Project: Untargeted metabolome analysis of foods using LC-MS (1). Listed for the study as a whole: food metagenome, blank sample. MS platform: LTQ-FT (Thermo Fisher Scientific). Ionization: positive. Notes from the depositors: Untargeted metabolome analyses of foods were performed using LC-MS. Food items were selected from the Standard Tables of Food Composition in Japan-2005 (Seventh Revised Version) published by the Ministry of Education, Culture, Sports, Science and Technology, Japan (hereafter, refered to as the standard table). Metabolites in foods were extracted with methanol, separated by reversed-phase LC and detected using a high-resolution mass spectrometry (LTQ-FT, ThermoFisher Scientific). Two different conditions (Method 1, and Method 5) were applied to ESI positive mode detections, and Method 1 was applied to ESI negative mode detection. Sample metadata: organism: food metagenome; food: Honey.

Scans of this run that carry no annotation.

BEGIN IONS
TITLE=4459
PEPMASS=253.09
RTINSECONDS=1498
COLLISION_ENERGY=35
81.0232 1
86.0649 2
96.8587 5
126.9576 9
138.9350 7
150.9977 4
164.9570 4
166.9271 2
168.0131 1
171.0947 4
177.1363 4
180.9598 2
188.8783 24
191.0936 3
192.9812 7
197.9453 3
199.0218 11
204.9916 2
205.9534 2
207.0453 21
209.0288 1
210.9946 10
216.8926 31
223.0575 4
224.0461 1
225.0532 8
233.0066 2
235.0727 100
236.1718 5
END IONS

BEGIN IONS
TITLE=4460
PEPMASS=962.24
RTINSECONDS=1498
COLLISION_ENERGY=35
566.2345 33
806.1692 19
855.6683 100
944.6114 54
END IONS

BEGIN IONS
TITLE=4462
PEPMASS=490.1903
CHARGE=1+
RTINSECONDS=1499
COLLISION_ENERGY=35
165.8962 2
167.0697 1
310.1693 6
311.2317 8
454.1333 1
455.2874 4
472.3019 47
473.2997 100
END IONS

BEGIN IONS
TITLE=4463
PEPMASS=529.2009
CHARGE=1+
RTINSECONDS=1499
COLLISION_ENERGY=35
205.1416 2
229.2436 1
331.2444 2
349.1663 6
367.2070 8
391.1406 2
409.3461 1
493.2333 8
511.2625 100
END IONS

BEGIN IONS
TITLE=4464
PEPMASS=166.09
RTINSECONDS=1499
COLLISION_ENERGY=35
119.9558 100
148.9942 8
END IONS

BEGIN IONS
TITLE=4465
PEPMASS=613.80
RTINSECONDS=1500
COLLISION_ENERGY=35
280.0787 7
289.1020 10
319.3555 6
334.3198 14
360.2499 6
382.2692 5
395.2460 10
424.2199 4
433.2029 18
434.3879 11
436.1287 6
443.5256 13
448.1211 7
449.3774 13
473.0448 11
483.3812 10
484.1928 11
489.1497 24
492.3958 6
499.4280 14
510.2870 8
524.6445 5
533.1281 19
534.4147 8
539.9730 9
553.4379 5
560.3437 8
577.3938 19
578.1320 7
579.4528 7
589.1810 24
591.3820 16
595.1882 100
596.3976 24
597.4179 8
604.9310 14
END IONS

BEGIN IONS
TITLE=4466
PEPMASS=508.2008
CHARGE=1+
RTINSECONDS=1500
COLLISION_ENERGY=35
166.0710 100
230.1418 14
262.0984 10
264.0564 5
284.0208 5
300.2449 5
306.1258 2
310.2754 6
315.3077 4
327.9976 20
343.3408 7
346.1379 34
363.9485 7
388.1254 5
402.7978 4
407.2607 7
408.3969 2
417.9018 15
419.0052 9
420.1030 6
424.1853 6
462.4297 13
472.5076 8
474.2327 27
481.9837 21
490.2765 54
END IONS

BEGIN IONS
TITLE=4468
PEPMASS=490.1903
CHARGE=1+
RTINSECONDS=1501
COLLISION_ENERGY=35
165.9766 3
310.1767 7
311.2350 7
328.1947 1
329.0898 1
445.0103 2
454.4179 2
455.2818 3
472.1867 51
473.2809 100
END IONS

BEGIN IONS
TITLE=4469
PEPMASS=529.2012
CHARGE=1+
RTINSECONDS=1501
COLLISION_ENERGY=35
204.9787 2
331.1622 2
349.1707 8
367.1884 6
391.2239 2
409.2001 1
433.2343 1
475.3660 1
493.1126 6
511.2996 100
END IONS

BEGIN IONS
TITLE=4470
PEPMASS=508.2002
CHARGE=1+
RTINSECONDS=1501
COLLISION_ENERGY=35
149.1711 1
166.0627 100
183.1978 1
256.2421 1
262.2179 2
293.3060 1
310.2333 1
311.1361 1
325.0077 9
328.2637 2
345.2965 2
346.1858 7
415.0929 4
418.2130 3
424.2895 8
425.3552 8
433.5086 2
442.3380 3
446.6639 2
447.8743 3
454.3001 6
465.6826 2
472.1990 8
489.4478 17
490.2191 31
495.7375 11
498.7721 9
END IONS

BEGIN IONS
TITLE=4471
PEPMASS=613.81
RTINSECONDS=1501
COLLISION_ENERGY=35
310.1496 19
330.1501 47
344.3196 47
425.1924 25
433.4007 52
443.5397 80
452.0921 94
468.4136 25
487.5276 53
529.8712 60
551.5391 15
559.3971 30
577.1528 43
596.3853 100
END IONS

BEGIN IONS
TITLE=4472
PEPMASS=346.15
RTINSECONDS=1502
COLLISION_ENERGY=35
244.1719 20
245.2762 5
262.1250 100
263.1098 19
327.2590 5
328.2218 3
END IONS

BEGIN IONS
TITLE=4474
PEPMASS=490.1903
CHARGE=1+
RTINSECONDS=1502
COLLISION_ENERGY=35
166.1532 4
310.1777 8
311.1205 6
328.1928 1
454.2052 3
455.2468 4
472.2515 84
473.2058 100
END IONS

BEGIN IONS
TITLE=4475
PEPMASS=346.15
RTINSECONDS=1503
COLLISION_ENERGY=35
166.0438 5
226.0997 2
244.1874 18
245.2315 3
262.1339 100
263.1296 18
327.3080 4
328.2009 5
END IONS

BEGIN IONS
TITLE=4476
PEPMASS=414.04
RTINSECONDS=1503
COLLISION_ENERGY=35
189.2038 1
203.0982 1
233.2818 1
233.9991 4
249.0967 10
252.0005 5
278.1385 1
284.9661 3
288.0732 2
294.1779 13
301.0005 1
306.1328 3
322.8092 5
324.0927 100
333.1036 5
336.7425 2
340.3267 1
343.1921 4
352.2292 3
354.2352 3
360.3058 1
366.1313 2
368.3686 1
370.3197 1
372.2017 5
377.3456 2
378.1357 3
378.7599 4
384.0002 1
386.3827 4
387.0786 4
388.3741 2
392.2144 1
395.2375 13
396.1797 34
405.2201 20
END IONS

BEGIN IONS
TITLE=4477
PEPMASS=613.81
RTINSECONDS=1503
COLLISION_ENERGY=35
197.0028 10
273.9120 16
290.2602 19
355.0045 9
364.1905 11
413.4940 7
436.4038 5
439.9930 10
452.0034 75
457.3145 11
482.3727 22
484.1810 12
488.3248 9
489.1305 25
494.4299 15
496.4565 35
499.5563 21
523.3740 8
541.2396 21
542.1601 6
553.6286 35
570.6619 10
586.8629 43
595.2673 97
596.2883 100
603.9421 35
END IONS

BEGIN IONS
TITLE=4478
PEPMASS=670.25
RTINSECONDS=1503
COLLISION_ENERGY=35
271.0352 4
288.1166 3
289.1103 4
299.7803 4
310.3600 13
324.7973 100
327.9017 31
342.8793 10
404.9932 10
446.0611 11
449.0819 11
452.3438 3
465.1484 9
468.7708 16
472.5307 17
488.2047 11
489.2337 8
490.4590 33
507.9746 71
508.5969 3
530.8492 5
546.5640 4
571.2975 18
573.4460 3
583.1037 13
586.4833 5
607.1623 6
615.9490 18
634.2581 10
635.1206 16
643.3856 31
651.2179 17
652.2825 55
661.3410 2
END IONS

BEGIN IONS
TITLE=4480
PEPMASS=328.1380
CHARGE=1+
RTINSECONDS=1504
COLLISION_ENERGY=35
292.2622 3
310.1436 100
END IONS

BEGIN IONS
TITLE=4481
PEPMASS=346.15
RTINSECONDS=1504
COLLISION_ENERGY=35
166.0080 19
244.1754 17
245.1895 9
255.8881 3
262.0816 100
263.0753 39
265.1732 2
310.1582 2
328.1825 15
336.8330 1
END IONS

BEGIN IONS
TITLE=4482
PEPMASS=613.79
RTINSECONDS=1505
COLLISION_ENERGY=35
288.8419 30
484.1880 65
494.0406 64
529.4681 35
553.2834 29
570.2345 41
583.2305 100
586.8828 63
END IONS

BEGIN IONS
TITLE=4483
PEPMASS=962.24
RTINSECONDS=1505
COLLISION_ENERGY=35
880.9234 41
934.8403 100
END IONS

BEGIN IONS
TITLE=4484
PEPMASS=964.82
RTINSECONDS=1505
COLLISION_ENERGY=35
654.4992 74
765.9397 61
929.3839 100
END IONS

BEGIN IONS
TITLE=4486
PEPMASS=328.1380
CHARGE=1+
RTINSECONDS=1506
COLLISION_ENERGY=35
292.2509 3
310.1333 100
END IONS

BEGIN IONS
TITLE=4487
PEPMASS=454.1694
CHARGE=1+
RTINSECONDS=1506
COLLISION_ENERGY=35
165.9501 100
204.8800 1
218.0950 4
271.2475 6
274.0616 4
288.6807 9
327.9929 3
342.2446 4
360.0395 5
381.0436 6
400.3471 3
405.7559 2
411.0910 2
418.3987 9
426.9091 3
436.3119 18
438.1422 2
END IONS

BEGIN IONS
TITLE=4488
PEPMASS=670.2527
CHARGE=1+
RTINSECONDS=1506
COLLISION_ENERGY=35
252.8634 10
270.8616 4
292.0608 5
325.0798 100
328.1050 15
342.8373 18
346.0534 7
508.0761 39
550.5156 19
568.2521 13
583.1121 6
587.3488 17
609.8167 8
634.5985 19
652.1403 77
653.0688 27
END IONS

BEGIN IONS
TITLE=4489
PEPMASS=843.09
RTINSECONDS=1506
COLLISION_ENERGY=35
266.9857 5
575.1876 19
582.5423 22
693.1885 14
737.2640 45
743.9608 53
824.3572 94
825.4603 100
END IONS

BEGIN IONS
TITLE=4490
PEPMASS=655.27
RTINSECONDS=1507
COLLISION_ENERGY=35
388.7955 33
404.3984 28
475.0769 42
493.2504 52
534.2875 53
539.7759 51
549.0616 16
565.7407 25
584.6506 34
591.8248 17
596.2927 15
619.0579 10
620.1473 11
628.6576 26
637.4172 100
638.2864 12
END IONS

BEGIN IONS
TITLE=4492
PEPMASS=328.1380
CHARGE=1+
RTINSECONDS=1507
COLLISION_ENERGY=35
292.2065 4
310.1497 100
END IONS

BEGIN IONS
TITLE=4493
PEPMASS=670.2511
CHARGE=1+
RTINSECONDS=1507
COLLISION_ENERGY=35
203.0489 4
222.8793 14
258.7495 6
288.7127 17
306.7883 3
324.9589 70
328.2484 32
342.8873 20
438.4741 3
451.1047 9
473.1260 6
487.0189 18
490.2685 11
508.1694 100
527.3029 8
580.1333 5
581.9389 3
590.1686 3
628.1369 3
633.1845 6
634.5102 10
652.4096 34
END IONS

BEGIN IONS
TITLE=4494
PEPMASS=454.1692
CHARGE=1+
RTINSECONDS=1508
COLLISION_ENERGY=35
144.9223 1
166.0863 100
167.0858 1
255.0977 2
270.9330 4
274.2320 2
288.8412 6
290.1035 3
292.2381 6
308.2709 1
327.2550 5
327.9153 6
357.4302 1
370.2162 5
388.3530 1
391.4262 2
436.1396 16
445.9235 1
END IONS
